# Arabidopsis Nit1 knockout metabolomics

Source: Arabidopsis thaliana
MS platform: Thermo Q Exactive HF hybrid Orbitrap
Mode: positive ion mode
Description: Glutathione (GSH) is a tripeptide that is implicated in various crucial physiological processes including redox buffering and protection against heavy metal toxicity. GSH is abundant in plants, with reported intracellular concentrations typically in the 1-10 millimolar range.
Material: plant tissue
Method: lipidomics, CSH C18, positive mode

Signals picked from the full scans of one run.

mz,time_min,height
685.6654,7.87,1.0e6
632.5983,7.87,9.7e5
1032.8407,7.87,9.4e5
1002.7745,7.87,8.3e5
765.6179,7.87,6.8e5
575.5045,7.87,5.5e5
586.5928,7.88,2.2e6
680.6562,7.88,1.4e6
551.5557,7.88,1.3e6
409.3834,7.88,1.3e6
597.4888,7.88,1.3e6
595.4730,7.88,1.2e6
131.1630,7.90,1.6e6
587.5965,7.90,1.0e6
896.6740,7.90,9.7e5
716.6436,7.90,9.4e5
976.3379,7.92,7.6e5
214.0741,7.92,6.1e5
957.2725,7.93,3.0e6
226.5610,7.93,2.6e6
784.6613,7.93,2.6e6
226.8110,7.93,2.4e6
907.3445,7.93,2.3e6
933.2726,7.93,2.2e6
227.0605,7.93,2.2e6
907.3666,7.93,2.0e6
226.5682,7.93,1.7e6
226.8183,7.93,1.6e6
227.0678,7.93,1.4e6
749.6240,7.93,1.3e6
227.3104,7.93,1.3e6
907.1548,7.93,1.2e6
907.3967,7.93,6.3e5
789.6176,7.94,1.3e6
891.2386,7.94,9.6e5
732.6481,7.94,7.9e5
233.1124,7.94,7.2e5
650.6245,7.96,8.8e5
747.6817,7.96,8.6e5
216.9230,7.96,5.3e5
